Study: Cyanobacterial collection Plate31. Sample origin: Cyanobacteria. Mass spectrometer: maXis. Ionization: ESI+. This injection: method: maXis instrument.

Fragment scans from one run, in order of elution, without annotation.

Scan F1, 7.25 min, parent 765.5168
#Peak m/z, I
223.1685, 6
261.1558, 6
296.2562, 13
297.2582, 6
317.2101, 6
318.2381, 6
321.0570, 7
359.1789, 9
400.2809, 6
403.2567, 6
426.3285, 6
466.3148, 8
469.1571, 9
470.1795, 6
470.2516, 100
470.3313, 7
471.2592, 17
471.8511, 7
472.0111, 6
475.2812, 6
511.2644, 7
606.4709, 6

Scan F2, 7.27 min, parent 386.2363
#Peak m/z, I
165.0770, 10
171.0471, 10
203.1884, 8
216.0936, 8
219.1588, 9
223.0979, 8
251.1899, 9
254.1986, 8
269.0991, 11
297.2769, 11
306.8127, 8
309.2044, 8
311.1682, 10
315.2539, 11
318.2398, 100
319.2429, 25
320.2573, 14
321.2670, 9
323.1189, 9
383.3106, 10
384.2252, 8
386.2335, 16

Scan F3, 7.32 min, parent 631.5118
#Peak m/z, I
318.2407, 88
319.2450, 26
320.2524, 8
321.2524, 3
333.2273, 4
334.2330, 28
335.2374, 8
336.2516, 100
337.2560, 29
338.3115, 5

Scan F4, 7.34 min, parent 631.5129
#Peak m/z, I
48.9418, 3
221.1486, 6
296.2570, 4
318.2418, 91
319.2434, 18
320.2538, 13
334.2343, 36
335.2406, 9
336.2508, 100
337.2541, 25
338.3016, 6
352.2156, 3

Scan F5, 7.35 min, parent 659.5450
#Peak m/z, I
207.1193, 3
221.1550, 3
273.1790, 3
296.2574, 6
318.2409, 56
319.2402, 18
334.2355, 7
336.2470, 8
336.6594, 3
346.2669, 4
350.2649, 4
360.2487, 3
362.2642, 14
363.2695, 8
364.1402, 4
364.2823, 100
365.2095, 4
365.2868, 40
366.2582, 13
367.2610, 7
367.3003, 5
657.4328, 5

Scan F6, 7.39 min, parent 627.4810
#Peak m/z, I
318.2402, 100
319.2452, 20
320.2523, 10
321.2522, 4
332.2200, 70
333.2225, 17
334.2323, 11
335.2379, 4
336.2505, 40
337.2505, 4

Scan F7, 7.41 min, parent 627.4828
#Peak m/z, I
318.2404, 96
319.2423, 28
320.2530, 15
321.2556, 4
332.2193, 100
333.2243, 24
334.2252, 5
336.2512, 17

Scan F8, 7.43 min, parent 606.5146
#Peak m/z, I
113.8981, 5
147.1162, 5
169.0198, 5
223.1805, 5
264.2861, 5
294.2470, 5
296.2560, 74
297.2615, 16
300.2862, 5
309.2063, 18
310.2163, 5
310.2268, 7
311.1217, 5
311.2557, 100
311.7363, 6
312.2564, 17
313.2509, 6
318.2413, 64
319.2473, 25
462.8463, 7
604.3881, 8
604.4436, 7

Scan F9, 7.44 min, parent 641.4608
#Peak m/z, I
192.9927, 10
196.1156, 20
197.1119, 8
248.1296, 9
287.1384, 10
296.2601, 36
318.2417, 39
319.2445, 14
320.2548, 17
332.2187, 100
333.2241, 30
334.2416, 10
336.2509, 34
337.2571, 14
344.2373, 15
345.2480, 9
347.2609, 9
348.2575, 19
349.2410, 11
350.2674, 52
566.2747, 9
623.3641, 9

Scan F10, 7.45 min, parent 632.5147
#Peak m/z, I
296.2554, 4
318.2405, 51
319.2444, 12
320.2535, 22
321.2547, 4
332.2171, 9
333.2210, 10
334.2273, 6
335.2205, 4
336.2511, 100
337.2540, 16
338.2513, 5
630.4036, 3

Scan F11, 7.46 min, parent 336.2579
#Peak m/z, I
67.9163, 46
121.1037, 51
122.0201, 52
123.0909, 59
135.0024, 51
135.9777, 56
136.1124, 44
137.1406, 44
147.1331, 65
149.9882, 41
207.2145, 94
211.1886, 42
220.1197, 44
232.1741, 56
237.0852, 41
244.0303, 43
278.1513, 53
301.2146, 42
311.7574, 46
318.2251, 50
320.2983, 56
334.2280, 100

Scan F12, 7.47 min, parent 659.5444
#Peak m/z, I
296.2603, 10
297.2540, 12
318.2401, 69
319.2401, 25
320.2555, 21
334.2348, 11
336.2509, 10
347.1970, 9
351.2704, 11
357.1534, 10
361.2338, 9
361.2643, 11
362.2264, 16
362.2600, 29
363.2361, 9
363.2642, 16
364.2811, 100
365.2849, 19
366.2602, 19
367.2427, 9
367.2809, 10
656.4069, 10

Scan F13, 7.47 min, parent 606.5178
#Peak m/z, I
119.0819, 10
129.0683, 10
142.0882, 11
148.1246, 10
157.1400, 10
161.1243, 10
211.0700, 10
223.1686, 16
267.2101, 10
296.2579, 75
303.2322, 15
309.1989, 13
311.2573, 88
312.2560, 22
315.1612, 10
318.2426, 100
318.2769, 10
319.2422, 14
320.2570, 13
367.2906, 10
378.2647, 14
604.8596, 10

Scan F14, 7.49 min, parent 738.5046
#Peak m/z, I
295.2014, 9
318.2404, 65
319.2445, 27
323.1996, 57
324.2037, 20
325.2053, 6
341.1834, 6
342.1856, 9
347.1930, 16
348.1973, 6
356.2305, 9
383.2177, 50
384.2247, 14
385.2207, 10
436.3150, 6
442.2765, 7
443.2398, 100
444.2409, 17
445.2449, 7
446.3098, 10
446.3355, 9
447.3220, 9

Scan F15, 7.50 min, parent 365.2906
#Peak m/z, I
129.0707, 23
150.8183, 23
152.9832, 23
154.0544, 24
156.0058, 22
172.9889, 27
175.1446, 26
179.9951, 25
207.0015, 24
210.1056, 22
227.1376, 25
244.1985, 28
288.1714, 24
293.8241, 29
321.1323, 23
325.2002, 27
325.2253, 24
331.2577, 32
334.2362, 53
362.2461, 27
363.2386, 60
365.2865, 100

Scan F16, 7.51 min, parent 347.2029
#Peak m/z, I
103.0525, 46
117.0697, 45
121.0984, 47
125.0994, 46
131.0884, 45
142.0904, 40
145.1049, 45
171.1090, 45
177.1636, 39
182.0244, 39
189.1274, 43
196.1182, 45
214.8571, 43
218.1309, 44
254.7151, 41
291.1482, 45
306.2436, 45
329.2028, 43
329.2705, 38
332.2357, 55
345.2163, 43
345.2487, 100

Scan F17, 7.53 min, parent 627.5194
#Peak m/z, I
318.2395, 71
319.2421, 14
320.2492, 3
332.2559, 100
333.2581, 23
336.2512, 3
347.1940, 8

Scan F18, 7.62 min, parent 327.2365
#Peak m/z, I
53.9450, 12
70.9846, 12
103.1189, 14
105.0041, 15
109.1047, 15
147.1138, 12
153.1539, 12
165.0612, 12
181.0886, 12
186.2130, 15
195.1413, 13
224.1657, 12
233.1728, 14
253.2943, 13
271.0706, 16
285.1687, 13
308.2602, 17
312.8336, 15
324.2996, 13
324.9666, 12
325.2121, 100
325.2921, 26

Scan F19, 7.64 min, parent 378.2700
#Peak m/z, I
107.0914, 30
109.0943, 33
166.1189, 30
195.1663, 28
218.1281, 28
249.1871, 30
261.1826, 28
293.1793, 28
295.9324, 34
303.2282, 29
317.1667, 28
318.2340, 94
318.2730, 33
320.2701, 28
334.2318, 29
339.1605, 33
348.2502, 41
365.7094, 27
375.3091, 45
376.1735, 29
376.2643, 100
376.3123, 44

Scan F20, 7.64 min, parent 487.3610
#Peak m/z, I
105.0723, 59
115.0523, 53
116.0535, 54
142.0958, 73
156.1411, 53
179.0722, 60
189.1667, 60
190.1443, 56
191.1088, 56
199.1087, 52
248.9703, 73
287.1719, 62
289.1348, 61
296.2494, 55
317.6605, 56
324.2458, 59
351.9047, 53
375.2438, 53
444.3285, 62
447.3264, 100
472.3597, 55
485.3129, 95

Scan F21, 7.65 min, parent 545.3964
#Peak m/z, I
136.0425, 9
141.1312, 9
172.0395, 9
182.0780, 12
236.1297, 9
251.1299, 9
263.0888, 8
274.1788, 9
317.1790, 100
318.1797, 22
318.2375, 17
332.2548, 25
335.1899, 26
336.1921, 22
420.2883, 14
425.7118, 10
433.2886, 9
442.3165, 11
469.3163, 10
481.3117, 10
529.3721, 11
543.3355, 18

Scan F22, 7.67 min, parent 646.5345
#Peak m/z, I
318.2389, 6
332.2548, 40
333.2579, 19
334.2700, 29
335.2729, 9
336.2516, 100
337.2528, 26
338.2536, 3
350.2695, 5
644.4515, 4

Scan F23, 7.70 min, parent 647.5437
#Peak m/z, I
318.2368, 4
332.2554, 38
333.2574, 12
334.2715, 55
335.2736, 16
336.2507, 100
337.2554, 21
347.1977, 5
350.2678, 4

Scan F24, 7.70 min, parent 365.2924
#Peak m/z, I
105.0743, 21
111.0403, 21
120.1258, 20
147.0197, 19
158.8160, 22
163.1465, 19
167.0739, 22
175.1101, 21
199.1006, 21
207.1760, 20
317.1771, 100
318.1892, 23
323.2002, 29
325.2125, 67
325.2617, 19
326.2179, 36
327.2211, 27
334.2310, 32
335.1927, 28
341.1720, 20
343.2283, 44
348.2443, 23

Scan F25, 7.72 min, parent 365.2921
#Peak m/z, I
80.9090, 6
108.0824, 7
147.1187, 7
163.1466, 7
201.1589, 7
215.0587, 7
223.1651, 7
286.1377, 10
291.1502, 7
293.0773, 8
295.2004, 8
325.2144, 100
326.2155, 33
327.2320, 11
334.2332, 9
335.2621, 7
336.7680, 7
343.2253, 31
344.2304, 15
354.0363, 7
359.9512, 7
363.1982, 10

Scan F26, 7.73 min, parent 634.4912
#Peak m/z, I
296.2628, 7
318.2408, 52
319.2427, 14
320.2539, 7
321.2562, 4
323.1938, 9
325.2124, 6
326.2266, 3
331.2158, 3
332.2557, 68
333.1560, 4
333.2611, 11
334.2703, 39
335.2716, 8
336.2512, 100
337.2542, 34
338.2559, 6
350.2593, 4
632.4515, 3

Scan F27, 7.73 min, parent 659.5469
#Peak m/z, I
164.0146, 7
176.1151, 8
189.1249, 7
263.1313, 7
296.2563, 15
318.2397, 37
332.2568, 26
333.2592, 13
334.2594, 9
336.2513, 21
347.1944, 11
349.2000, 12
350.2635, 33
351.2730, 10
354.1990, 11
357.2490, 7
359.2060, 16
364.2819, 100
365.2825, 20
366.2598, 11
379.2332, 8
462.2783, 13

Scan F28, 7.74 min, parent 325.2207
#Peak m/z, I
91.0565, 5
113.0692, 5
114.9818, 4
117.9803, 5
121.0963, 4
145.1051, 4
190.1279, 5
207.2064, 6
208.2086, 4
212.2253, 5
218.1870, 5
239.9591, 6
247.7472, 6
249.1368, 5
267.1691, 7
285.2663, 5
292.2294, 6
306.2787, 6
308.2608, 10
322.9964, 5
323.0668, 5
323.1961, 100

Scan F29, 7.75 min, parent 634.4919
#Peak m/z, I
221.1523, 3
296.2597, 5
318.2390, 20
319.2415, 7
320.2550, 13
321.2577, 5
323.1949, 8
325.2053, 4
331.2239, 6
332.2545, 48
333.2637, 9
334.2263, 4
334.2714, 18
335.2573, 12
336.2512, 100
337.2542, 17
338.2615, 4
357.1604, 4

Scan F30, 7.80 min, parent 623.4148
#Peak m/z, I
207.1006, 8
215.1218, 8
255.1559, 8
307.7035, 9
310.2697, 30
311.2755, 20
318.2390, 100
320.2532, 15
323.1949, 45
324.1930, 9
325.2056, 11
331.2184, 10
332.2547, 74
336.2506, 10
341.1745, 12
343.7191, 8
347.1926, 62
348.1968, 17
349.2201, 8
350.2640, 10
351.6792, 8
396.1810, 8

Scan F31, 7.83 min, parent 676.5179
#Peak m/z, I
147.1061, 7
172.1163, 12
267.0024, 6
301.3450, 6
318.2392, 15
332.2536, 24
336.2458, 16
337.2575, 13
357.2365, 7
364.2791, 35
365.2812, 9
366.2587, 12
367.2390, 100
368.2379, 27
369.2379, 14
378.2835, 10
384.2812, 6
478.3073, 6
491.8221, 6
652.5355, 6
674.4207, 7
674.5730, 11

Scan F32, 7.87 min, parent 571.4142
#Peak m/z, I
121.1048, 9
170.0923, 9
182.0773, 15
190.9984, 10
195.1408, 10
226.0972, 12
263.1643, 14
277.1979, 15
299.1939, 11
301.2015, 11
317.1774, 100
318.1808, 27
318.2430, 19
320.2400, 10
334.1861, 17
335.1900, 32
336.1814, 11
336.2468, 16
375.2006, 10
386.0254, 10
484.3449, 11
514.2602, 13

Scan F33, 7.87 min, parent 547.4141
#Peak m/z, I
178.9653, 6
229.0334, 6
239.1616, 6
267.1392, 6
285.2286, 6
293.1787, 63
299.2003, 8
311.1884, 100
311.3421, 6
312.1912, 17
313.2004, 8
329.1985, 16
331.1419, 7
332.2548, 8
332.2950, 8
336.2565, 10
338.2844, 7
355.1895, 6
531.4984, 8
544.3249, 11
545.3614, 23
545.4343, 11

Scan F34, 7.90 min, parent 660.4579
#Peak m/z, I
182.0762, 44
296.2521, 30
299.1881, 21
318.2386, 17
321.1678, 21
323.1883, 16
332.2515, 24
333.2612, 19
334.2731, 20
336.2478, 100
337.2484, 30
348.2024, 17
349.2091, 18
350.2626, 40
352.2251, 19
364.2802, 26
365.2874, 19
460.2618, 17
462.2821, 21
501.3550, 19
657.4210, 17
658.4354, 20

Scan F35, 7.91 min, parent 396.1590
#Peak m/z, I
121.0961, 48
133.1012, 52
135.1163, 45
161.1317, 51
174.1368, 45
188.9329, 48
262.9435, 48
276.0604, 50
279.2007, 71
284.2481, 47
293.1837, 46
293.7175, 50
295.1518, 48
309.0569, 45
316.2311, 52
316.7242, 55
318.2444, 65
319.2451, 72
353.3280, 54
365.3165, 100
379.2517, 55
379.7829, 65

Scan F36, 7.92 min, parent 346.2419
#Peak m/z, I
117.0696, 94
119.0852, 98
139.1333, 71
196.1103, 61
210.8962, 78
246.1298, 90
255.2202, 82
266.1676, 92
277.2199, 100
284.2045, 71
299.1779, 80
302.2027, 88
309.1513, 86
311.2089, 92
314.0239, 96
315.1959, 82
330.2107, 88
344.2001, 80

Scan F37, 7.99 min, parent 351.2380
#Peak m/z, I
136.9917, 49
146.1068, 54
152.1116, 53
153.1616, 53
170.9975, 55
175.0230, 57
177.1252, 75
180.1098, 100
187.1107, 63
195.0999, 93
196.7938, 53
217.1831, 51
236.1550, 53
260.1217, 67
286.0337, 82
313.2638, 57
321.2467, 52
323.2009, 58
332.2475, 55
349.1406, 63
349.1942, 77
349.2228, 98

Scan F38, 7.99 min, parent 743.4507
#Peak m/z, I
332.2557, 9
336.2524, 100
337.2552, 20
338.2610, 4
348.2512, 17
349.2531, 5
428.1764, 18
429.1842, 5
430.1761, 26
431.1772, 7

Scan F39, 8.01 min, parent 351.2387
#Peak m/z, I
105.0705, 53
116.0473, 53
145.0167, 61
168.9503, 67
172.1106, 84
173.1278, 53
177.1260, 93
189.0158, 49
216.0672, 58
221.1165, 100
239.1064, 57
244.9987, 54
264.8164, 53
270.0106, 49
286.0338, 58
309.1460, 51
316.2298, 54
329.1604, 63
334.2657, 83
335.2960, 54
349.2300, 69
349.2909, 51

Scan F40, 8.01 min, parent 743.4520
#Peak m/z, I
332.2592, 9
333.2629, 4
336.2520, 100
337.2535, 20
338.2565, 5
348.2526, 21
349.2589, 5
428.1784, 17
429.1824, 5
430.1765, 29
431.1814, 10

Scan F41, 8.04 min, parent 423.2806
#Peak m/z, I
78.8742, 47
82.1168, 50
96.0753, 47
100.9861, 48
111.0470, 44
136.0780, 44
155.9652, 46
157.1095, 50
167.1214, 46
172.1161, 44
223.1728, 66
256.2432, 45
313.2150, 100
322.2907, 44
325.2715, 74
326.2139, 45
348.2535, 52
354.2733, 50
356.2614, 57
368.2385, 54
383.2602, 55
420.2333, 52

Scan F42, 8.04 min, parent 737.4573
#Peak m/z, I
195.1754, 7
277.2138, 6
316.2267, 4
326.2632, 5
332.2574, 100
333.2568, 26
334.2679, 5
336.1946, 4
336.2512, 83
337.2556, 17
348.2515, 46
349.2514, 13
350.2643, 6
423.2778, 6
424.3239, 4
428.1769, 91
429.1851, 17
430.1803, 56
431.1847, 20
461.3462, 4
591.8732, 4
735.4836, 6

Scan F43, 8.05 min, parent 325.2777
#Peak m/z, I
98.1028, 24
116.1052, 19
132.9892, 17
133.1063, 19
135.1369, 16
136.8590, 17
158.1123, 18
191.1037, 19
239.0848, 17
253.2537, 16
265.2408, 15
269.7065, 20
276.2069, 15
283.8803, 19
293.1493, 18
301.0183, 24
302.1105, 16
307.2100, 16
308.3063, 19
319.1599, 20
323.1967, 100
323.2878, 42

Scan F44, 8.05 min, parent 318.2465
#Peak m/z, I
107.0690, 66
107.1431, 55
118.0779, 72
135.0189, 73
159.1174, 81
184.0255, 67
184.1713, 52
203.0606, 63
215.1116, 60
239.1728, 75
240.9502, 64
261.1660, 81
268.2181, 64
268.3062, 57
272.1109, 63
273.2118, 100
279.2385, 57
284.1519, 66
290.2122, 58
297.6748, 82
306.7253, 75
311.1992, 55

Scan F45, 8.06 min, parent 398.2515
#Peak m/z, I
95.0886, 61
106.1443, 69
121.0965, 69
137.0966, 76
173.0126, 65
181.1024, 62
183.1814, 63
185.1422, 69
189.0541, 63
197.0201, 62
249.1812, 100
266.7632, 73
284.1989, 68
297.2698, 70
299.1945, 63
301.1427, 62
318.1899, 79
318.2349, 100
333.2310, 65
341.1728, 63
341.8753, 65
372.2474, 66

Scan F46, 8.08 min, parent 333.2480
#Peak m/z, I
56.9578, 73
71.9976, 66
72.9753, 65
74.0076, 77
89.8961, 72
133.1037, 92
137.0800, 65
137.1313, 61
159.1121, 66
167.1363, 75
167.9426, 61
183.0382, 61
221.1498, 100
223.1061, 79
250.0455, 65
264.0876, 65
273.1849, 76
277.0140, 65
292.2484, 65
295.2344, 63
331.2057, 75
331.2438, 65

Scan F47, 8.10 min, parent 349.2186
#Peak m/z, I
95.0671, 80
108.0802, 69
110.9690, 68
147.1162, 71
149.1315, 72
180.1391, 82
190.8255, 65
196.0514, 80
202.2498, 66
203.1509, 72
211.0757, 72
265.0814, 69
287.2292, 75
304.6889, 62
307.2636, 100
308.2260, 78
308.2916, 80
315.7903, 65
329.2174, 68
341.7052, 91
346.2898, 80
347.1672, 83

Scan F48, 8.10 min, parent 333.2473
#Peak m/z, I
83.0678, 64
109.0982, 60
110.8621, 75
117.0203, 63
133.1083, 55
135.0764, 69
138.1352, 55
174.1371, 66
177.0750, 74
197.8949, 64
221.1011, 69
233.1151, 74
274.7364, 59
279.1380, 67
293.2304, 63
296.2783, 59
315.7479, 69
316.1866, 62
318.1714, 59
318.2379, 100
330.8661, 62
331.3514, 62

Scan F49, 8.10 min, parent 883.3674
#Peak m/z, I
177.1628, 4
208.0941, 3
236.1236, 3
318.2393, 18
319.2419, 12
348.2509, 66
349.2545, 11
428.1774, 87
429.1804, 19
429.2611, 8
430.1152, 3
430.1753, 86
431.1794, 21
432.1804, 4
433.3065, 10
435.3040, 3
476.1628, 100
477.1672, 28
478.1673, 6

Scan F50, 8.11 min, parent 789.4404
#Peak m/z, I
221.1506, 3
318.2401, 14
319.2394, 6
332.2608, 5
333.2414, 14
334.2470, 4
335.2514, 3
336.2510, 100
337.2534, 22
348.2492, 15
349.2522, 4
476.1614, 51
477.1630, 16

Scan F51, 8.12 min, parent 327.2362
#Peak m/z, I
107.9064, 18
144.0831, 15
157.1025, 13
157.1324, 15
161.0989, 15
164.1062, 12
171.1949, 18
173.1300, 12
192.1419, 16
192.1805, 17
207.1387, 19
251.2332, 13
267.2860, 12
279.2288, 29
285.2795, 14
286.9729, 13
290.1847, 15
311.2542, 15
318.1997, 14
319.0026, 15
325.2184, 27
325.2708, 100

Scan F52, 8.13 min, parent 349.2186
#Peak m/z, I
109.0985, 52
139.1100, 65
147.0896, 76
150.1466, 54
157.0975, 47
177.1200, 52
217.1562, 58
221.1122, 55
221.1395, 70
223.0525, 57
271.2802, 58
290.2186, 63
307.2039, 60
311.1496, 58
315.2812, 48
325.2463, 54
333.2814, 67
334.3206, 47
334.6854, 48
335.9099, 64
347.1939, 100
347.2347, 81

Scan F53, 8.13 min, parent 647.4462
#Peak m/z, I
221.1504, 5
318.2439, 4
332.2543, 6
333.2426, 9
336.2509, 100
337.2516, 23
338.2549, 6
341.2339, 3
343.1931, 28
344.1982, 11
348.2523, 5
349.2106, 6
361.2042, 6
362.1940, 4
430.1796, 3
446.2846, 4
644.4498, 5
645.4515, 3

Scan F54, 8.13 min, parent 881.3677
#Peak m/z, I
111.1116, 9
167.1079, 9
179.0881, 9
318.2440, 17
348.2487, 64
349.2033, 11
349.2487, 11
371.2832, 8
394.8347, 8
427.2411, 9
428.1769, 86
429.1801, 29
429.2592, 11
430.1759, 66
431.1750, 20
473.3393, 11
475.2334, 9
476.1628, 100
477.1602, 30
512.7368, 9
743.4121, 10
850.5436, 10

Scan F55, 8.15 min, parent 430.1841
#Peak m/z, I
68.9635, 4
121.0975, 5
123.0489, 5
206.1124, 5
208.0938, 7
224.0048, 5
285.1788, 6
292.0728, 4
328.2340, 5
332.2603, 6
333.2381, 6
334.2352, 8
343.1928, 5
348.2506, 55
349.2541, 12
350.2479, 5
368.3058, 4
371.0763, 5
407.2134, 7
428.1785, 100
428.2373, 7
428.2910, 7

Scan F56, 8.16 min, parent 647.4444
#Peak m/z, I
133.9270, 4
318.2421, 11
327.1956, 4
332.2563, 9
333.2424, 14
334.2476, 6
336.2508, 100
337.2553, 18
341.2566, 4
343.1961, 18
343.6800, 4
344.1760, 6
344.2067, 4
344.2530, 6
346.2735, 11
446.3150, 7
494.3646, 4
626.3885, 4
643.1457, 4
644.3617, 5
644.4073, 8
645.4266, 5

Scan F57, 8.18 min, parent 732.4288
#Peak m/z, I
324.2878, 8
325.2819, 7
326.2158, 8
348.2518, 60
349.2522, 20
356.2909, 14
371.2329, 7
375.2957, 8
396.1552, 11
398.1457, 13
398.2432, 25
399.2461, 11
412.3149, 10
427.2298, 9
428.1756, 98
428.2614, 9
429.1805, 33
429.2674, 13
429.2986, 12
430.1735, 100
430.2412, 9
431.1790, 27

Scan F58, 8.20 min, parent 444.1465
#Peak m/z, I
86.9598, 17
95.0865, 15
122.0582, 27
122.0839, 15
187.1485, 17
189.1304, 15
205.1586, 17
263.2442, 21
277.2029, 17
303.9323, 15
315.1895, 16
319.2052, 27
323.1958, 20
334.1688, 16
346.2715, 100
347.2780, 41
372.3197, 18
373.1881, 18
373.2381, 16
416.9500, 19
441.2398, 21
441.3635, 16

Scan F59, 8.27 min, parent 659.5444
#Peak m/z, I
239.7919, 3
284.2870, 4
296.2534, 5
306.2740, 5
318.2342, 4
324.2881, 36
325.2894, 13
333.2483, 4
334.2480, 5
336.2493, 100
337.2502, 14
338.2396, 4
346.2692, 65
347.2777, 19
348.2897, 5
372.2800, 4
373.2829, 4
374.1700, 5
375.2233, 4
375.2816, 6
376.2271, 4
377.1714, 4

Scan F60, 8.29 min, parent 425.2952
#Peak m/z, I
117.0740, 16
142.0823, 17
142.1213, 17
147.1837, 14
151.0353, 17
157.1074, 18
224.1715, 14
228.2333, 15
242.9742, 14
285.1483, 19
306.2853, 14
309.2706, 21
311.3531, 15
324.2896, 16
326.2627, 15
329.1919, 15
346.2689, 100
347.2797, 36
348.2529, 34
349.2587, 15
387.1059, 15
390.2880, 19
